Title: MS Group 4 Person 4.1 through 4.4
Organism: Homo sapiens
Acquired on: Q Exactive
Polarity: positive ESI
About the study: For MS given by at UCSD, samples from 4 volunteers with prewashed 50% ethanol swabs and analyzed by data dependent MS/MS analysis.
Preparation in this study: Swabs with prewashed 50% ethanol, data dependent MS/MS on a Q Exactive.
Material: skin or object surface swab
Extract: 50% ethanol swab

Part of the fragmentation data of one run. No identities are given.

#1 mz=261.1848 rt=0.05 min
**dominant (40-100%)** 261.1849
**intermediate (10-40%)** 149.0235	205.1255
**minor (0-10%)** 95.0871	96.9595	116.0537	185.0612	205.1081	206.1287

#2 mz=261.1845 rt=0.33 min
**dominant (40-100%)** 261.1848
**intermediate (10-40%)** 149.0252
**minor (0-10%)** 116.0540	163.1135	205.1250

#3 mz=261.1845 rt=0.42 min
**dominant (40-100%)** 261.1848
**intermediate (10-40%)** 149.0253
**minor (0-10%)** 116.0542	150.0276	163.1132	205.1255	207.0766

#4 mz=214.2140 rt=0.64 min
**dominant (40-100%)** 100.1125	157.0264	192.9487
**intermediate (10-40%)** 98.0977	169.1719	176.9389
**minor (0-10%)** 81.0709	84.9609	88.0767	95.0868	101.1169	102.0926	126.1290	143.1558	151.1495	190.9894	193.0040	201.9255	203.9412	204.9352

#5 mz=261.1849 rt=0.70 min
**dominant (40-100%)** 261.1848
**intermediate (10-40%)** 149.0254	237.9080
**minor (0-10%)** 81.0717	84.9606	95.9512	100.9919	113.0234	118.0875	205.1249	235.9324	255.9235

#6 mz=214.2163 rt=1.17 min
**dominant (40-100%)** 214.2164
**intermediate (10-40%)** 157.0262	192.9479
**minor (0-10%)** 77.9481	84.9610	102.0092	102.0925	102.9715	104.1382	122.9336	135.8303	151.1502	158.9287	176.9404	182.1703

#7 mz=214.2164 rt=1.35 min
**dominant (40-100%)** 214.2165
**intermediate (10-40%)** 84.9612	157.0260	192.9483
**minor (0-10%)** 95.0874	102.0933	116.1082	158.9292	176.9403	193.0054	194.9510	204.9371

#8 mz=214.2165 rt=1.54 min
**dominant (40-100%)** 214.2163
**intermediate (10-40%)** 157.0260	192.9483
**minor (0-10%)** 84.9610	95.0866	100.1129	102.0925	116.0543	158.9299	176.9392	201.9242	204.9363

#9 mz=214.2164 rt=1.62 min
**dominant (40-100%)** 214.2199
**intermediate (10-40%)** 84.9612	157.0281	192.9485
**minor (0-10%)** 86.0010	88.0766	93.9847	102.0928	113.9656	120.8948	135.0782	176.9401	204.9375

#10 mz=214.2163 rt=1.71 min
**dominant (40-100%)** 214.2164
**intermediate (10-40%)** 157.0260	192.9486
**minor (0-10%)** 84.9610	95.0868	102.0929	158.9298	176.9393	204.9355

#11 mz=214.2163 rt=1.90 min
**dominant (40-100%)** 214.2198
**intermediate (10-40%)** 157.0261	192.9510
**minor (0-10%)** 84.9610	88.0769	95.0872	102.0928	126.0573	176.9399	193.0055	194.9494	204.9352

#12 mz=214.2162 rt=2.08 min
**dominant (40-100%)** 214.2198
**intermediate (10-40%)** 157.0281	192.9505
**minor (0-10%)** 80.8754	84.9607	91.9132	102.0925	176.9398	204.9359

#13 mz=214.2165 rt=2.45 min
**dominant (40-100%)** 214.2164
**intermediate (10-40%)** 157.0280
**minor (0-10%)** 84.9607	102.0928	126.1356	149.9417	158.9297	192.9504	204.9360

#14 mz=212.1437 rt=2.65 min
**dominant (40-100%)** 91.0558	212.1469
**intermediate (10-40%)** 88.0773	92.0592	120.0826	145.0449
**minor (0-10%)** 95.0865	129.0492	149.9422	181.1029	195.1331

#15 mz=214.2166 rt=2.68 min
**dominant (40-100%)** 214.2164
**intermediate (10-40%)** 157.0259
**minor (0-10%)** 78.0062	84.9607	102.0929	149.9420	158.9298	176.9402	192.9514

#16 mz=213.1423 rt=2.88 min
**dominant (40-100%)** 213.1450
**intermediate (10-40%)** 84.9611	88.0762	91.0556	129.0494	145.0427	195.1345
**minor (0-10%)** 92.0590	97.0667	100.1132	131.0282	131.9311	149.9420	154.9850	167.1071	176.9404	179.1021	197.1140	204.9348

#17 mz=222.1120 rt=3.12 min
**dominant (40-100%)** 113.9639	141.9586	155.9746	159.9689	177.9562	200.9723	222.1160
**intermediate (10-40%)** 91.0555	93.0712	119.0496	121.0662	131.9758	132.9602	137.9654	156.9827	163.0411	165.0546	174.9955	176.9829	178.1223
**minor (0-10%)** 79.0557	79.9068	89.0609	95.0865	96.9390	109.1034	121.0178	125.9655	135.0451	159.9479	163.0768	175.9622	182.9635	193.0058	200.0011	200.0186

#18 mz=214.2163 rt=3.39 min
**dominant (40-100%)** 214.2199
**intermediate (10-40%)** 84.9610	157.0268
**minor (0-10%)** 92.0539	100.1132	102.0925	116.0536	149.9418	176.1483	176.9404	192.9852	204.9355

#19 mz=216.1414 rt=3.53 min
**dominant (40-100%)** 216.1415
**intermediate (10-40%)** 157.0261	176.1489	194.9433
**minor (0-10%)** 80.9488	92.0536	104.9566	125.0970	130.0335	141.1786	155.0717	163.1507	193.9489	212.9540

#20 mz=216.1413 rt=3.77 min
**dominant (40-100%)** 216.1414
**intermediate (10-40%)** 92.0540	157.0261	176.1492
**minor (0-10%)** 80.9492	84.9606	111.1399	130.0339	139.1148	158.0973	176.8733	194.9461	211.2200

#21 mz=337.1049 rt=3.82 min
**dominant (40-100%)** 337.1036
**intermediate (10-40%)** 149.0720
**minor (0-10%)** 164.0464	296.1537	315.8907

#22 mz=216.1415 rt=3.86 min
**dominant (40-100%)** 216.1414
**intermediate (10-40%)** 157.0284	194.9467
**minor (0-10%)** 77.8906	80.9487	92.0540	155.0727	173.0824	176.1493

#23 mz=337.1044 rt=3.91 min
**dominant (40-100%)** 337.1036
**intermediate (10-40%)** 149.0727
**minor (0-10%)** 79.9410	80.9489	85.0110	138.0078	244.1797	296.1534

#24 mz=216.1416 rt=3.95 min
**dominant (40-100%)** 216.1414
**intermediate (10-40%)** 92.0541	157.0261	176.1491
**minor (0-10%)** 80.9494	90.9779	127.1210	130.0334	138.8327	155.0717	194.9461

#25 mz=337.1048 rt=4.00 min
**dominant (40-100%)** 337.1043
**intermediate (10-40%)** 149.0729
**minor (0-10%)** 232.9335	270.1593

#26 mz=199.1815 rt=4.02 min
**dominant (40-100%)** 128.9509	146.9613	158.9614	199.1806
**intermediate (10-40%)** 88.9691	100.0763	114.9733	125.0027	125.9614	135.9454	153.9559	158.1541	176.9745
**minor (0-10%)** 81.0712	83.0868	90.9489	95.0505	95.0869	102.0929	106.9934	107.0865	107.9521	111.1178	114.0561	121.1026	131.9754	140.0485	155.9766	158.0050	159.1594	163.1497	176.0161	177.9590	194.9471

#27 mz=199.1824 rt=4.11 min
**dominant (40-100%)** 128.9508	135.9455	146.9613	158.9613
**intermediate (10-40%)** 83.0869	88.9690	100.0761	114.9717	125.0029	125.9611	153.9559	158.1538	176.9745	199.1805
**minor (0-10%)** 75.1011	81.0713	90.9488	95.0868	97.1024	106.9805	106.9933	107.0865	107.9519	114.0562	117.1035	121.1022	129.9540	131.9752	140.0488	147.9645	155.9769	158.0049	163.1500	176.0146	177.9585	181.1238

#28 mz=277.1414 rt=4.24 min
**dominant (40-100%)** 149.0254	213.9260
**intermediate (10-40%)** 80.9492	219.0606
**minor (0-10%)** 90.9781	136.9120	227.0452	236.9411

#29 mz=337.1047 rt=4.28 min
**dominant (40-100%)** 337.1043
**intermediate (10-40%)** 149.0720
**minor (0-10%)** 105.0709	214.0393

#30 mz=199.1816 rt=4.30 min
**dominant (40-100%)** 128.9509	135.9453	146.9613	158.9614	199.1810
**intermediate (10-40%)** 88.9691	100.0762	114.9717	125.0027	125.9611	153.9559	176.9720
**minor (0-10%)** 81.0709	83.0868	88.0766	90.9490	90.9782	95.0866	97.0093	97.1024	106.9934	107.0865	107.9518	109.1026	114.0563	123.1177	129.9551	131.9751	140.0480	149.9863	155.9764	158.0047	158.1550	176.0153	177.9584

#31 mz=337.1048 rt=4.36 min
**dominant (40-100%)** 337.1039
**intermediate (10-40%)** 149.0725
**minor (0-10%)** 191.1535	296.1548	296.2604

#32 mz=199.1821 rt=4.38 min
**dominant (40-100%)** 128.9509	146.9613	158.9613	199.1812
**intermediate (10-40%)** 88.9690	100.0761	114.9717	125.0027	125.9611	135.9453	153.9558	176.9716
**minor (0-10%)** 81.0712	83.0867	85.0659	90.9490	90.9777	95.0866	97.1020	106.9800	106.9932	107.0866	107.9514	109.1019	111.1178	131.9751	140.0482	149.9867	155.9765	156.9843	158.0046	158.1555	163.1497	176.0156	177.9582	177.9801

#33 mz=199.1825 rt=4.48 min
**dominant (40-100%)** 128.9509	146.9613	199.1813
**intermediate (10-40%)** 88.9690	90.9491	100.0762	114.9719	125.0028	125.9612	135.9454	153.9579	158.9636	176.9719
**minor (0-10%)** 75.1010	81.0712	83.0867	85.0659	93.0713	97.0661	97.1024	106.9934	107.0862	107.9518	109.1026	114.0562	117.9606	121.1023	131.9753	140.0483	147.9635	155.9761	158.0038	158.1546	163.1501	176.0152	177.9584

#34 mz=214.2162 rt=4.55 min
**dominant (40-100%)** 214.2197
**intermediate (10-40%)** 157.0282
**minor (0-10%)** 81.0709	84.9613	95.0867	100.1134	102.0929	116.0548	149.9421	151.9391	161.1340	176.9402

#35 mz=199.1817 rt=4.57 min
**dominant (40-100%)** 128.9526	135.9454	146.9613	158.9637	199.1809
**intermediate (10-40%)** 88.9691	100.0762	114.9723	125.0043	125.9627	153.9558	176.9719
**minor (0-10%)** 81.0713	83.0869	85.0658	88.0771	90.9488	90.9779	93.0713	95.0503	102.0925	106.9804	106.9934	107.0868	107.9519	109.1023	111.1181	114.0567	131.9762	140.0488	155.9767	158.0041	158.1564	176.0159	177.9589	177.9814

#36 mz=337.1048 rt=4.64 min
**dominant (40-100%)** 337.1042
**minor (0-10%)** 95.0872	123.1179	149.0729	218.8723	235.1477	296.1541

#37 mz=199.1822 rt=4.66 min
**dominant (40-100%)** 128.9509	146.9613	158.9614	199.1808
**intermediate (10-40%)** 88.9689	100.0761	114.9731	125.0030	125.9609	135.9455	140.0485	153.9559	176.9721
**minor (0-10%)** 79.0554	81.0711	83.0869	85.0659	90.9489	95.0871	102.0924	106.9934	107.0865	107.9521	109.1024	111.1181	114.0566	117.1039	121.1026	125.0974	131.9754	155.0721	155.9761	158.1554	163.1498	177.9577	177.9804

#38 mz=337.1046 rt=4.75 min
**dominant (40-100%)** 337.1044
**intermediate (10-40%)** 149.0726
**minor (0-10%)** 81.1082	251.8102	296.1575	326.6583

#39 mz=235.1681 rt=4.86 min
**dominant (40-100%)** 235.1689
**intermediate (10-40%)** 90.9781	99.9886	117.9991	118.0877	172.9783	179.1089	213.9265
**minor (0-10%)** 81.0710	90.9727	99.9316	107.0867	109.1023	133.1024	135.1188	159.9335	161.1513	177.0559	193.9322	206.9814	211.9865

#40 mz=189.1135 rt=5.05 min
**dominant (40-100%)** 107.0619	148.0869	189.1159
**intermediate (10-40%)** 105.9646	139.9823	149.0235	167.9769
**minor (0-10%)** 83.0866	95.0866	107.0870	108.0650	116.9675	119.0868	131.0872	133.1027	135.9535	144.1404	145.1019	149.9550
